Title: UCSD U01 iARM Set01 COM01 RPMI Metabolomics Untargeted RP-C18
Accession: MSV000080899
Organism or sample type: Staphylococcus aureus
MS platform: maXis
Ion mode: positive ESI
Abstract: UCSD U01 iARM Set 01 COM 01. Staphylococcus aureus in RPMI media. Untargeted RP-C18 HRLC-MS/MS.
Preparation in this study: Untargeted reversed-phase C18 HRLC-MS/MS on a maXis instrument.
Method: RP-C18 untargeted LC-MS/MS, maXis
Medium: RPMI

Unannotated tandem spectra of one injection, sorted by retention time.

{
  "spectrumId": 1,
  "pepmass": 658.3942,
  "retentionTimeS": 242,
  "peak_list": [[70.073, 19], [120.088, 18], [169.140, 9], [183.156, 12], [195.120, 12], [197.136, 16], [199.115, 9], [211.152, 10], [217.141, 18], [227.111, 15], [229.164, 15], [245.122, 100], [246.127, 13], [296.206, 18], [308.205, 10], [342.191, 28], [344.192, 25], [358.223, 8], [395.273, 7], [427.278, 12], [455.276, 27], [456.280, 7], [472.301, 10], [486.283, 7], [555.342, 7], [583.336, 32], [584.338, 15], [638.369, 11]]
}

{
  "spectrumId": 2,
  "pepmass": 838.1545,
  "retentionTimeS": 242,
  "peak_list": [[70.073, 5], [197.136, 6], [226.126, 8], [229.163, 5], [245.122, 100], [246.124, 12], [296.205, 7], [340.170, 14], [342.191, 12], [344.192, 6], [355.170, 6], [425.261, 5], [427.280, 5], [453.257, 15], [455.276, 15], [472.305, 7], [486.282, 4], [537.313, 5], [555.341, 5], [583.338, 37], [584.340, 13], [635.363, 6], [636.355, 5], [638.364, 10], [653.376, 16], [654.382, 6], [827.448, 17], [828.451, 8]]
}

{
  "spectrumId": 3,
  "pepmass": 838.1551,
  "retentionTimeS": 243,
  "peak_list": [[70.073, 7], [197.136, 7], [226.126, 9], [229.162, 5], [230.122, 5], [245.122, 100], [246.125, 13], [296.206, 6], [340.171, 13], [342.190, 12], [344.191, 6], [355.171, 5], [425.262, 4], [427.280, 6], [453.257, 15], [455.275, 14], [472.302, 6], [486.282, 4], [537.315, 4], [555.342, 5], [583.336, 33], [584.341, 13], [635.365, 5], [638.365, 9], [653.377, 16], [654.377, 6], [827.448, 15], [828.451, 7]]
}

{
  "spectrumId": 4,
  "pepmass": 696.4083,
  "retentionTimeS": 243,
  "peak_list": [[70.073, 10], [86.104, 17], [120.088, 15], [155.125, 13], [183.120, 12], [183.156, 12], [195.121, 11], [200.148, 53], [217.142, 11], [227.112, 10], [228.142, 12], [229.162, 25], [230.122, 10], [245.122, 100], [246.127, 11], [308.204, 11], [342.189, 23], [358.222, 10], [427.281, 11], [455.278, 21], [472.304, 12], [537.317, 11], [555.344, 10], [583.336, 33], [584.339, 15], [620.358, 10], [638.367, 20], [639.369, 9]]
}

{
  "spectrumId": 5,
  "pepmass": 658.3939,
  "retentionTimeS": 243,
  "peak_list": [[70.073, 27], [72.089, 9], [86.104, 13], [120.089, 16], [126.063, 12], [169.140, 14], [183.157, 19], [195.119, 10], [197.137, 13], [199.115, 8], [211.151, 14], [217.142, 12], [227.111, 15], [229.162, 22], [245.122, 100], [246.125, 17], [296.205, 10], [308.204, 7], [342.190, 23], [344.190, 17], [358.223, 9], [427.280, 14], [455.275, 17], [456.284, 7], [472.300, 10], [583.336, 36], [584.343, 11], [638.366, 8]]
}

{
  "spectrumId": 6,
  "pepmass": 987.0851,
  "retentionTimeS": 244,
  "peak_list": [[70.072, 4], [120.088, 3], [211.153, 3], [227.111, 3], [229.163, 6], [230.122, 3], [244.137, 4], [245.122, 100], [246.125, 13], [342.190, 10], [344.193, 6], [355.171, 7], [356.158, 3], [373.182, 7], [427.280, 3], [455.275, 11], [456.278, 4], [472.304, 5], [555.341, 3], [583.337, 40], [584.339, 11], [638.362, 4], [682.412, 3], [751.451, 7], [752.451, 3], [827.449, 24], [828.451, 10], [829.451, 4]]
}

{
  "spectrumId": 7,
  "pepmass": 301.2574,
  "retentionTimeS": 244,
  "peak_list": [[84.088, 100], [86.103, 5], [129.109, 42], [130.071, 5], [130.093, 76], [147.122, 25], [200.177, 5], [301.254, 14]]
}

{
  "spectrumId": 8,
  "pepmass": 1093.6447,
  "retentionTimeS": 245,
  "peak_list": [[199.116, 6], [227.111, 19], [229.127, 6], [245.122, 3], [247.137, 5], [308.206, 3], [326.181, 3], [342.191, 6], [344.191, 100], [345.194, 16], [454.242, 5], [455.277, 8], [472.252, 9], [472.302, 4], [555.342, 3], [583.337, 28], [584.341, 9], [585.342, 4], [638.365, 7], [865.497, 8], [866.499, 3], [926.519, 45], [927.522, 21], [928.525, 6], [933.562, 3], [1025.590, 4], [1032.634, 10], [1033.635, 5]]
}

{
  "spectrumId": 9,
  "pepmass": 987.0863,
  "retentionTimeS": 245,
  "peak_list": [[70.073, 3], [148.068, 4], [211.152, 3], [227.109, 3], [229.162, 7], [244.138, 4], [245.122, 100], [246.125, 10], [342.190, 9], [344.191, 8], [355.169, 6], [356.156, 4], [373.183, 6], [427.283, 3], [455.276, 11], [472.304, 7], [486.277, 3], [555.342, 4], [573.364, 3], [583.340, 37], [584.343, 10], [585.345, 3], [638.364, 4], [682.406, 4], [751.453, 8], [827.447, 22], [828.452, 13], [926.519, 3]]
}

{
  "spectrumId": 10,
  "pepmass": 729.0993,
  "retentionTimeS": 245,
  "peak_list": [[70.073, 12], [86.104, 15], [120.087, 16], [155.126, 12], [183.120, 16], [197.136, 13], [199.116, 35], [200.147, 86], [227.111, 47], [228.142, 29], [229.128, 18], [229.162, 19], [245.129, 21], [308.207, 17], [314.197, 12], [342.191, 36], [344.191, 100], [345.194, 18], [427.279, 15], [455.276, 36], [456.280, 12], [472.305, 18], [486.282, 12], [555.344, 12], [583.336, 80], [584.342, 32], [638.364, 33], [639.366, 14]]
}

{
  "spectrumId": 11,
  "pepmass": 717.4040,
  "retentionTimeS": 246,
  "peak_list": [[70.073, 22], [169.141, 34], [183.157, 35], [197.135, 19], [199.115, 26], [211.151, 24], [215.147, 33], [217.141, 19], [227.110, 50], [229.125, 31], [229.164, 95], [230.123, 18], [244.138, 100], [245.123, 80], [253.236, 28], [281.231, 67], [310.223, 22], [342.193, 30], [344.191, 88], [345.194, 19], [378.283, 22], [409.220, 22], [409.290, 23], [440.263, 20], [455.276, 26], [477.354, 29], [583.337, 65], [584.341, 26]]
}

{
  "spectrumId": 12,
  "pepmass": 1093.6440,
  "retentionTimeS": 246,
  "peak_list": [[199.115, 7], [227.111, 20], [229.126, 6], [247.137, 5], [308.206, 3], [326.180, 3], [342.190, 7], [344.191, 100], [345.194, 16], [454.240, 6], [455.275, 8], [472.252, 9], [472.303, 4], [537.316, 3], [555.341, 3], [583.337, 30], [584.340, 9], [585.340, 3], [638.365, 8], [865.498, 7], [866.500, 3], [926.519, 45], [927.522, 22], [928.523, 6], [933.561, 3], [1025.588, 4], [1032.630, 9], [1033.634, 5]]
}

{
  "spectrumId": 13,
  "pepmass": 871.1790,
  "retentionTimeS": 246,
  "peak_list": [[70.073, 6], [197.136, 8], [199.115, 17], [226.127, 10], [227.111, 35], [229.127, 11], [247.136, 8], [296.206, 11], [340.171, 20], [342.191, 16], [344.191, 100], [345.195, 17], [425.261, 7], [427.281, 7], [453.257, 22], [454.252, 8], [455.276, 19], [456.279, 6], [472.304, 7], [540.288, 7], [555.341, 8], [583.337, 51], [584.340, 18], [635.362, 9], [636.357, 8], [638.364, 15], [653.377, 31], [654.380, 12]]
}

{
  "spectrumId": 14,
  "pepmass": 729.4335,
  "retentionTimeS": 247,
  "peak_list": [[70.073, 16], [86.104, 15], [120.088, 17], [155.125, 19], [169.140, 15], [183.120, 17], [199.115, 39], [200.147, 94], [217.142, 18], [227.111, 54], [228.143, 29], [229.128, 26], [229.162, 22], [245.133, 27], [308.205, 15], [342.191, 37], [344.191, 100], [345.194, 16], [427.282, 17], [455.275, 36], [472.304, 22], [486.284, 16], [555.346, 16], [583.337, 80], [584.341, 24], [620.354, 14], [638.366, 37], [639.370, 16]]
}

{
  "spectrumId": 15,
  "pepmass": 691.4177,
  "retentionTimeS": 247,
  "peak_list": [[70.073, 35], [86.104, 26], [120.087, 20], [169.140, 27], [183.157, 38], [195.121, 20], [197.136, 20], [199.115, 49], [211.152, 37], [217.142, 31], [227.111, 60], [229.126, 30], [229.163, 57], [244.139, 16], [245.133, 45], [308.206, 17], [314.195, 16], [342.191, 79], [343.193, 19], [344.192, 100], [427.281, 25], [455.276, 42], [472.304, 30], [537.320, 17], [555.343, 20], [583.339, 94], [584.339, 31], [638.365, 27]]
}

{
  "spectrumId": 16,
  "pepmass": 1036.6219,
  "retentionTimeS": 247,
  "peak_list": [[199.115, 7], [211.151, 3], [227.111, 19], [229.126, 6], [229.163, 3], [245.123, 3], [247.137, 5], [326.181, 4], [342.191, 7], [344.191, 100], [345.194, 16], [346.196, 3], [454.239, 5], [455.275, 8], [472.252, 8], [472.304, 5], [555.345, 3], [583.337, 29], [584.340, 9], [585.339, 3], [638.366, 4], [650.401, 2], [751.450, 7], [752.451, 3], [926.518, 25], [927.520, 14], [928.524, 4], [1032.630, 2]]
}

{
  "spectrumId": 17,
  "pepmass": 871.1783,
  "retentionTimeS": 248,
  "peak_list": [[197.136, 7], [199.115, 14], [226.127, 10], [227.111, 32], [229.126, 10], [230.123, 6], [245.132, 6], [296.207, 8], [340.171, 18], [342.191, 15], [344.191, 100], [345.195, 18], [427.280, 6], [453.256, 22], [454.253, 8], [455.276, 20], [472.303, 9], [537.315, 7], [540.292, 7], [555.343, 7], [583.337, 47], [584.341, 18], [635.366, 9], [636.358, 7], [638.364, 14], [653.376, 30], [654.379, 12], [834.489, 8]]
}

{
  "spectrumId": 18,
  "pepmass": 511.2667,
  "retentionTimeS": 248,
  "peak_list": [[70.073, 4], [130.072, 14], [227.126, 100], [228.129, 18], [229.162, 10], [255.121, 93], [256.124, 18], [283.116, 18], [284.120, 5]]
}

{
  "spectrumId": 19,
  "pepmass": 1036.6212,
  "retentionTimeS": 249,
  "peak_list": [[199.115, 7], [211.151, 2], [227.110, 19], [229.126, 7], [229.163, 5], [245.127, 2], [247.138, 5], [326.181, 4], [342.190, 8], [344.191, 100], [345.194, 19], [346.196, 3], [454.239, 6], [455.276, 9], [456.278, 2], [472.254, 8], [472.303, 4], [555.340, 3], [583.336, 28], [584.340, 10], [585.341, 4], [638.364, 4], [650.402, 2], [751.449, 7], [926.519, 29], [927.523, 14], [928.522, 4], [1032.634, 3]]
}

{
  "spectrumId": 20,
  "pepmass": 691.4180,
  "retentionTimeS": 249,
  "peak_list": [[70.073, 42], [120.088, 23], [126.061, 23], [183.157, 31], [195.121, 27], [197.135, 24], [199.115, 44], [211.151, 49], [217.140, 16], [227.111, 57], [229.128, 27], [229.163, 70], [230.121, 20], [245.123, 45], [250.127, 19], [296.206, 20], [308.205, 18], [342.191, 66], [344.193, 70], [358.222, 17], [427.281, 23], [455.273, 62], [472.303, 25], [486.280, 17], [555.338, 18], [583.337, 100], [584.340, 34], [638.372, 27]]
}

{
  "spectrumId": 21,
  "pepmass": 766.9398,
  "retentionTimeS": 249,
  "peak_list": [[70.073, 11], [169.141, 42], [197.136, 14], [199.116, 17], [227.111, 35], [229.126, 13], [245.135, 11], [292.138, 14], [296.206, 12], [310.149, 40], [342.190, 22], [344.191, 86], [345.194, 17], [381.224, 54], [382.226, 10], [409.219, 100], [410.222, 24], [427.282, 12], [455.276, 25], [472.305, 10], [480.294, 24], [486.282, 10], [508.289, 76], [509.292, 24], [555.341, 11], [583.338, 70], [584.342, 26], [607.359, 24]]
}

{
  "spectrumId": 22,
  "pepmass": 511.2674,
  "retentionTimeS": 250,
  "peak_list": [[70.072, 7], [110.078, 4], [120.088, 2], [130.072, 15], [171.157, 2], [183.157, 3], [211.154, 3], [217.139, 3], [227.126, 97], [228.130, 19], [229.131, 2], [229.162, 17], [245.131, 4], [255.122, 100], [256.126, 16], [283.116, 23], [284.124, 4], [342.190, 2]]
}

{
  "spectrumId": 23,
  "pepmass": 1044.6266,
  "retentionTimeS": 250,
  "peak_list": [[70.073, 4], [199.115, 5], [227.111, 20], [229.128, 6], [229.162, 7], [245.122, 41], [246.126, 4], [314.195, 4], [342.190, 8], [344.191, 100], [345.195, 22], [355.173, 5], [427.282, 4], [455.276, 12], [472.252, 8], [472.304, 5], [555.342, 5], [583.337, 40], [584.341, 13], [585.341, 4], [638.367, 6], [751.451, 6], [827.448, 15], [828.451, 8], [926.519, 30], [927.522, 15], [928.523, 6], [1032.636, 6]]
}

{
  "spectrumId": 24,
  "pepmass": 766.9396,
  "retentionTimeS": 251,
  "peak_list": [[70.073, 12], [169.141, 47], [197.136, 16], [199.116, 22], [227.111, 36], [229.126, 13], [245.134, 15], [268.211, 10], [292.138, 16], [296.207, 13], [310.149, 38], [342.191, 26], [344.192, 88], [345.195, 18], [358.223, 10], [381.224, 57], [409.219, 100], [410.222, 26], [427.280, 14], [455.278, 33], [472.304, 12], [480.296, 24], [508.288, 71], [509.291, 21], [555.345, 14], [583.337, 71], [584.340, 27], [607.362, 20]]
}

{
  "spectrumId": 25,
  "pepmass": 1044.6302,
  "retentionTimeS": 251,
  "peak_list": [[70.072, 4], [199.114, 5], [227.112, 19], [229.127, 5], [229.163, 8], [245.122, 47], [246.126, 6], [247.135, 5], [308.206, 4], [342.192, 12], [344.191, 100], [345.195, 19], [355.171, 5], [455.232, 4], [455.277, 11], [472.252, 10], [472.305, 6], [555.343, 4], [583.338, 40], [584.341, 12], [638.368, 6], [751.452, 7], [827.449, 17], [828.449, 7], [926.520, 29], [927.518, 16], [928.520, 5], [1032.631, 6]]
}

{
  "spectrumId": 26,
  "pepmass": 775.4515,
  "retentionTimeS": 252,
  "peak_list": [[169.142, 44], [183.158, 18], [199.116, 21], [227.110, 31], [229.128, 20], [229.163, 54], [244.138, 20], [245.123, 31], [296.111, 51], [296.203, 16], [310.148, 37], [324.107, 47], [342.191, 18], [344.192, 100], [345.194, 26], [381.224, 43], [409.219, 87], [410.222, 24], [455.278, 34], [472.303, 16], [480.293, 24], [508.289, 78], [509.292, 16], [540.185, 16], [583.337, 91], [584.344, 22], [607.360, 29], [682.400, 15]]
}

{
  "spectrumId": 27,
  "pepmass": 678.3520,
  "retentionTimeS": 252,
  "peak_list": [[70.073, 26], [86.106, 8], [110.075, 10], [116.078, 16], [120.088, 10], [136.083, 14], [155.088, 8], [169.138, 7], [183.157, 54], [211.153, 41], [212.155, 8], [215.145, 11], [226.126, 9], [229.133, 8], [229.163, 78], [244.138, 22], [245.130, 21], [246.126, 8], [258.071, 20], [325.149, 100], [326.151, 16], [326.219, 17], [344.190, 10], [353.147, 34], [354.149, 10], [360.197, 8], [450.197, 11], [583.339, 9]]
}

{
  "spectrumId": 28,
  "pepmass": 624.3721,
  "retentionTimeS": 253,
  "peak_list": [[229.163, 7], [393.981, 2], [455.997, 2], [476.006, 2], [478.001, 4], [540.020, 11], [558.029, 4], [622.043, 100]]
}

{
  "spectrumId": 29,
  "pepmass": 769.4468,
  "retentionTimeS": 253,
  "peak_list": [[70.073, 23], [86.104, 15], [169.142, 23], [183.157, 17], [197.137, 15], [199.116, 16], [211.152, 17], [217.142, 16], [227.111, 25], [229.163, 26], [245.122, 100], [310.149, 19], [342.191, 21], [344.191, 62], [345.194, 16], [381.221, 22], [409.219, 55], [410.224, 16], [427.280, 14], [455.277, 25], [472.304, 14], [480.288, 13], [508.290, 39], [555.344, 12], [583.338, 61], [584.338, 25], [607.364, 12], [710.439, 20]]
}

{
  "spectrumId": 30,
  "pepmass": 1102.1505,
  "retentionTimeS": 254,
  "peak_list": [[199.116, 8], [227.110, 24], [229.129, 4], [229.164, 9], [230.124, 6], [245.123, 11], [247.138, 4], [326.215, 4], [342.189, 8], [344.191, 100], [345.195, 18], [360.203, 4], [454.244, 6], [455.276, 12], [472.253, 9], [472.301, 5], [583.336, 31], [584.343, 10], [585.345, 4], [594.337, 5], [638.367, 7], [827.445, 5], [926.518, 38], [927.521, 18], [928.525, 5], [990.568, 4], [991.067, 4], [1032.633, 11]]
}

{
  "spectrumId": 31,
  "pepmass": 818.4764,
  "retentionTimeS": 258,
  "peak_list": [[155.088, 11], [183.155, 11], [199.116, 18], [211.152, 18], [215.148, 10], [227.110, 46], [229.125, 15], [229.162, 34], [230.125, 11], [244.137, 13], [245.128, 16], [247.138, 11], [302.159, 9], [310.220, 18], [326.183, 8], [342.190, 15], [344.192, 100], [345.193, 19], [360.201, 8], [427.277, 11], [455.279, 16], [472.307, 9], [583.337, 34], [584.346, 13], [611.367, 10], [682.445, 8], [710.439, 29], [711.439, 12]]
}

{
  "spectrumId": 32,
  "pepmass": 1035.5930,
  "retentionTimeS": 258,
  "peak_list": [[227.110, 9], [229.162, 12], [230.120, 7], [244.138, 7], [245.121, 100], [246.124, 10], [308.204, 7], [342.190, 9], [344.191, 34], [345.191, 5], [355.169, 6], [373.183, 6], [409.254, 7], [455.275, 9], [472.300, 7], [519.304, 6], [537.317, 7], [555.337, 7], [583.335, 45], [584.341, 13], [638.368, 16], [639.368, 6], [827.443, 37], [828.451, 16], [848.466, 6], [926.519, 10], [1032.633, 15], [1033.630, 8]]
}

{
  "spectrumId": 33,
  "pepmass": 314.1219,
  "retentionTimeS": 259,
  "peak_list": [[116.078, 3], [140.055, 7], [167.067, 52], [168.069, 6], [178.068, 5], [185.078, 100], [186.082, 17], [195.063, 5], [213.074, 25], [250.102, 7], [268.118, 13], [273.144, 6], [296.108, 6], [314.122, 5]]
}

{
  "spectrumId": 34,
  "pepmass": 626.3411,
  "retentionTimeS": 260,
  "peak_list": [[70.073, 5], [116.078, 3], [183.156, 16], [206.063, 5], [211.151, 11], [229.163, 25], [230.166, 4], [273.142, 27], [274.147, 5], [282.151, 3], [283.135, 4], [301.138, 15], [302.143, 3], [326.217, 5], [398.190, 4], [477.004, 3], [478.001, 2], [479.001, 4], [540.014, 5], [541.020, 12], [559.031, 5], [622.039, 7], [622.943, 2], [623.045, 100], [624.046, 21]]
}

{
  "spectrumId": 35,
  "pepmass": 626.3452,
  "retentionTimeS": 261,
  "peak_list": [[70.073, 7], [116.075, 2], [183.156, 12], [206.063, 3], [211.152, 6], [229.163, 38], [230.165, 6], [273.142, 19], [274.145, 4], [282.152, 7], [283.139, 5], [301.139, 14], [398.191, 3], [399.199, 2], [477.006, 3], [478.005, 2], [479.005, 3], [540.018, 4], [541.022, 14], [559.028, 3], [622.043, 7], [622.912, 2], [623.045, 100], [624.048, 28]]
}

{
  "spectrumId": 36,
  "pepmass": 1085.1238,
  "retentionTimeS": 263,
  "peak_list": [[199.117, 5], [227.110, 18], [229.130, 5], [229.162, 10], [245.121, 6], [247.135, 5], [342.188, 8], [344.190, 100], [345.194, 16], [409.255, 8], [454.245, 5], [455.273, 9], [472.249, 10], [519.305, 5], [537.313, 9], [583.335, 31], [584.339, 11], [638.365, 23], [639.363, 6], [823.445, 5], [848.469, 10], [849.466, 6], [926.515, 36], [927.518, 18], [928.526, 6], [1032.630, 19], [1033.634, 10], [1083.571, 22]]
}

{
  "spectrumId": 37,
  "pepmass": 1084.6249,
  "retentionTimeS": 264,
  "peak_list": [[199.116, 7], [227.110, 20], [229.127, 7], [229.162, 13], [230.122, 6], [245.123, 8], [247.137, 5], [308.204, 5], [331.172, 7], [342.190, 9], [344.191, 100], [345.192, 19], [365.229, 6], [395.275, 6], [409.255, 7], [455.274, 9], [472.250, 7], [537.316, 8], [583.333, 37], [584.336, 13], [594.332, 7], [638.366, 17], [848.476, 5], [926.518, 33], [927.521, 22], [928.528, 6], [1032.635, 14], [1033.632, 8]]
}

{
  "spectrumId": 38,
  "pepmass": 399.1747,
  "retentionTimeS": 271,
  "peak_list": [[167.067, 7], [185.077, 26], [186.081, 5], [195.061, 5], [213.072, 14], [214.080, 4], [248.126, 6], [266.137, 100], [267.139, 20]]
}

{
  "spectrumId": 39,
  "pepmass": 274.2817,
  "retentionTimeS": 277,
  "peak_list": [[84.088, 2], [88.084, 9], [106.094, 7], [230.253, 2], [256.270, 13], [274.282, 100]]
}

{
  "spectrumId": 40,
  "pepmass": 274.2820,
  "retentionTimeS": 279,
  "peak_list": [[70.073, 4], [88.082, 8], [102.098, 4], [106.093, 12], [212.242, 2], [230.254, 4], [256.271, 20], [274.282, 100]]
}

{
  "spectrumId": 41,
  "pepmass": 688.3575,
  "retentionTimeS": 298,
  "peak_list": [[70.073, 10], [116.077, 14], [183.155, 48], [184.159, 5], [211.151, 55], [212.152, 5], [229.161, 9], [250.071, 6], [268.079, 26], [269.081, 5], [326.217, 22], [327.222, 7], [335.158, 100], [336.164, 21], [363.154, 55], [364.158, 9], [460.208, 20], [461.206, 5], [470.172, 3], [573.291, 4], [574.294, 4]]
}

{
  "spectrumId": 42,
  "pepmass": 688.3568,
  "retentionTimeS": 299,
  "peak_list": [[70.072, 10], [116.077, 11], [183.156, 61], [184.159, 8], [211.151, 44], [212.152, 7], [229.160, 13], [243.141, 5], [250.068, 7], [268.077, 33], [269.085, 6], [326.216, 18], [327.213, 6], [335.074, 2], [335.157, 100], [336.162, 19], [363.154, 57], [364.155, 13], [460.205, 17], [573.296, 4]]
}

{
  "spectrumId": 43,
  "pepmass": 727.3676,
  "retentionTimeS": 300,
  "peak_list": [[70.071, 10], [183.156, 37], [211.152, 33], [244.177, 5], [261.089, 4], [307.094, 5], [326.216, 28], [327.219, 8], [374.169, 100], [375.170, 30], [402.164, 44], [403.170, 17], [499.214, 12], [500.225, 6]]
}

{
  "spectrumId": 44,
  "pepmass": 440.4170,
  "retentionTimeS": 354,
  "peak_list": [[84.087, 5], [85.071, 5], [102.098, 9], [123.121, 3], [283.269, 60], [284.270, 12], [300.295, 14], [301.294, 2], [340.327, 100], [341.332, 23], [366.342, 2], [384.354, 2], [440.416, 43]]
}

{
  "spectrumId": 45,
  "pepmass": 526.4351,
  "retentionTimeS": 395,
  "peak_list": [[89.066, 69], [133.092, 100], [134.099, 8], [177.118, 33], [178.124, 6], [221.142, 5], [229.163, 5], [239.155, 8], [283.182, 9], [327.206, 73], [328.204, 13]]
}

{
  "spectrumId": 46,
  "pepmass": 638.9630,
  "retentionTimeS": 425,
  "peak_list": [[117.096, 100], [175.138, 47], [233.181, 54], [291.220, 25]]
}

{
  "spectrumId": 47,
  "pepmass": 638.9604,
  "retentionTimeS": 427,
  "peak_list": [[117.096, 100], [175.137, 32]]
}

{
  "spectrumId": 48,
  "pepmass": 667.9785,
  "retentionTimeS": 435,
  "peak_list": [[117.098, 68], [175.137, 100], [233.176, 32], [255.161, 29], [545.367, 22]]
}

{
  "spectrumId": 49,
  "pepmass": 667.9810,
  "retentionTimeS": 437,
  "peak_list": [[117.096, 100], [118.098, 25], [175.136, 77], [229.162, 18], [233.182, 34], [283.266, 18], [291.221, 26], [313.200, 21], [440.250, 18], [447.294, 18], [505.339, 21], [621.412, 17]]
}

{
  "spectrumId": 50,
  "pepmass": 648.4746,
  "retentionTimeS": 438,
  "peak_list": [[99.084, 38], [117.096, 100], [147.120, 32], [213.165, 39], [244.133, 40], [291.117, 35], [347.181, 82], [441.299, 67], [442.289, 41]]
}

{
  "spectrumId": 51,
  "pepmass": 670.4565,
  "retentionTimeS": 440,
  "peak_list": [[563.370, 5], [667.793, 5], [670.456, 100]]
}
